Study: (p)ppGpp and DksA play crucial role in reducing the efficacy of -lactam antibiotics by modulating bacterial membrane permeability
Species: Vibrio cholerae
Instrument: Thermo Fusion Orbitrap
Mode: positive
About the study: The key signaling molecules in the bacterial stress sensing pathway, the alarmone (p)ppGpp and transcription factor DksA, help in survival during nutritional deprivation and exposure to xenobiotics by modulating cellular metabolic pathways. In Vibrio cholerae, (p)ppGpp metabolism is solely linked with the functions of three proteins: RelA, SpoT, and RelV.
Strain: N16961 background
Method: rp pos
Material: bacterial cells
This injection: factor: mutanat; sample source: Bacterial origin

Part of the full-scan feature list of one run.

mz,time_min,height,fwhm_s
563.555,4.83,1.1e4,21
159.065,4.83,6.3e3,37
370.136,4.83,5.8e3,28
205.012,4.83,5.4e3,27
241.954,4.83,4.4e3,16
280.097,4.83,4.0e3,34
215.066,4.86,4.2e4,20
271.033,4.86,2.3e4,18
187.071,4.86,2.2e4,20
400.147,4.86,1.3e4,14
243.134,4.86,7.4e3,9
137.030,4.88,5.9e3,27
239.076,4.88,4.7e3,23
203.139,4.91,4.9e4,7
217.105,4.91,2.7e4,11
274.176,4.91,2.2e4,5
195.123,4.91,2.0e4,14
185.042,4.91,5.8e3,37
403.128,4.94,4.5e4,252
212.121,4.94,2.4e4,7
334.197,4.94,1.6e4,7
367.872,4.94,1.6e4,7
123.044,4.94,1.2e4,11
423.235,4.94,8.5e3,7
165.127,4.94,7.4e3,119
207.159,4.94,5.0e3,20
189.123,4.97,5.0e4,7
233.059,4.97,2.2e4,9
183.102,4.97,1.1e4,16
295.090,4.97,1.0e4,12
137.060,4.97,7.3e3,36
130.086,4.97,7.3e3,66
224.067,4.97,5.1e3,11
201.112,4.97,5.0e3,23
181.002,4.97,4.4e3,25
247.129,5.00,4.2e4,9
521.335,5.00,3.7e4,5
139.018,5.00,1.9e4,218
181.987,5.00,1.7e4,222
316.684,5.00,1.5e4,7
256.160,5.00,6.3e3,35
146.081,5.00,5.9e3,37
456.046,5.03,4.0e4,9
318.166,5.03,3.4e4,7
243.134,5.03,3.3e4,7
171.102,5.03,9.0e3,60
561.288,5.03,6.4e3,11
213.149,5.03,6.3e3,149
248.967,5.03,6.3e3,80
139.139,5.03,5.6e3,16
237.185,5.03,5.4e3,9
332.182,5.06,3.9e4,9
304.187,5.06,3.5e4,5
749.812,5.06,2.6e4,5
139.075,5.06,2.1e4,11
333.185,5.06,1.9e4,199
385.742,5.06,1.4e4,12
100.112,5.06,6.6e3,183
163.039,5.06,5.9e3,21
285.279,5.06,5.4e3,18
393.876,5.06,5.4e3,11
152.969,5.06,5.2e3,16
306.243,5.06,4.6e3,20
165.091,5.09,2.0e4,21
112.084,5.09,4.4e3,7
128.115,5.12,5.2e3,30
581.759,5.15,2.8e4,7
359.265,5.15,9.3e3,9
343.198,5.15,6.3e3,11
741.292,5.18,3.8e4,5
183.101,5.18,1.0e4,12
280.994,5.18,8.1e3,121
100.084,5.18,5.0e3,39
206.067,5.18,4.2e3,14
643.802,5.21,1.1e4,7
370.122,5.21,6.2e3,7
88.991,5.21,5.0e3,12
594.158,5.21,4.3e3,20
258.170,5.24,4.4e4,7
121.008,5.24,3.0e4,294
181.002,5.24,5.5e3,18
172.977,5.24,4.8e3,19
150.006,5.24,4.7e3,27
173.985,5.24,4.6e3,12
785.331,5.27,3.9e4,12
376.616,5.27,3.8e4,5
752.225,5.27,3.7e4,5
384.599,5.27,2.7e4,5
247.640,5.27,2.3e4,7
379.208,5.27,8.7e3,9
267.232,5.27,4.9e3,16
199.094,5.27,4.6e3,52
137.030,5.27,3.9e3,20
377.208,5.30,4.2e4,7
265.196,5.30,1.6e4,9
280.129,5.30,1.0e4,7
129.055,5.30,9.1e3,78
282.279,5.30,6.0e3,55
218.220,5.30,4.2e3,23
445.755,5.33,3.1e4,5
169.047,5.33,1.3e4,9
255.172,5.33,1.0e4,185
345.043,5.33,1.0e4,20
108.081,5.33,7.5e3,101
174.128,5.33,6.5e3,14
241.205,5.33,6.1e3,46
241.180,5.33,5.5e3,98
255.268,5.33,5.5e3,16
95.061,5.33,5.1e3,30
129.066,5.33,4.4e3,46
197.115,5.33,4.2e3,35
488.263,5.36,3.6e4,7
457.679,5.36,3.2e4,9
370.136,5.36,1.1e4,11
153.052,5.36,8.7e3,20
187.097,5.36,6.0e3,147
226.159,5.36,5.1e3,41
195.101,5.36,4.6e3,16
520.139,5.36,4.4e3,14
332.218,5.39,3.1e4,16
300.192,5.39,3.0e4,9
372.319,5.39,9.3e3,241
371.229,5.39,7.9e3,9
165.139,5.39,5.4e3,46
172.141,5.39,5.0e3,66
785.832,5.42,2.5e4,7
358.197,5.42,1.9e4,7
176.074,5.42,1.3e4,7
348.160,5.42,8.2e3,174
479.143,5.42,7.9e3,39
151.975,5.42,6.3e3,66
285.279,5.42,6.0e3,16
173.081,5.42,4.5e3,9
166.086,5.42,4.4e3,13
112.076,5.42,4.1e3,25
165.091,5.45,1.8e4,7
497.266,5.45,1.8e4,7
414.727,5.45,9.8e3,7
159.065,5.45,6.9e3,108
299.126,5.45,6.7e3,119
152.969,5.45,5.3e3,32
242.220,5.45,3.9e3,13
504.262,5.48,4.6e4,5
183.101,5.48,9.4e3,27
115.039,5.48,6.0e3,18
128.107,5.48,4.7e3,32
750.210,5.51,2.7e4,7
560.069,5.51,1.1e4,7
171.102,5.51,8.5e3,27
350.530,5.51,5.3e3,7
237.185,5.51,5.2e3,92
281.248,5.51,4.9e3,23
179.105,5.51,4.1e3,25
261.131,5.54,4.2e4,9
239.149,5.54,3.3e4,9
389.203,5.54,1.2e4,9
286.176,5.54,1.2e4,7
384.772,5.54,1.2e4,34
460.240,5.54,7.7e3,7
207.159,5.54,4.5e3,27
154.956,5.54,4.2e3,29
167.013,5.57,3.4e4,220
148.976,5.57,2.6e4,11
525.943,5.57,2.6e4,5
348.177,5.57,1.2e4,9
163.061,5.57,8.9e3,268
185.081,5.57,7.6e3,25
259.227,5.57,7.1e3,314
116.017,5.57,6.2e3,46
330.202,5.60,3.5e4,7
423.240,5.60,3.1e4,5
318.166,5.60,1.1e4,9
359.211,5.60,5.3e3,16
153.007,5.60,4.7e3,20
251.016,5.63,3.1e4,7
267.134,5.63,2.5e4,5
222.149,5.63,6.1e3,9
117.102,5.63,4.2e3,34
231.043,5.66,3.2e4,9
529.266,5.66,2.2e4,9
253.025,5.66,1.3e4,9
400.210,5.66,8.1e3,11
298.082,5.66,7.3e3,121
188.038,5.66,5.4e3,11
139.139,5.66,4.6e3,12
196.004,5.69,3.1e4,14
161.981,5.69,9.2e3,202
229.180,5.69,6.4e3,227
243.232,5.69,6.3e3,46
129.054,5.69,5.7e3,27
173.079,5.69,5.2e3,36
211.133,5.69,4.3e3,28
237.079,5.71,3.5e4,339
198.985,5.71,2.6e4,218
792.081,5.71,1.9e4,9
165.091,5.71,1.7e4,14
171.063,5.71,1.5e4,23
397.046,5.71,1.4e4,7
149.081,5.71,7.4e3,27
256.093,5.71,7.3e3,12
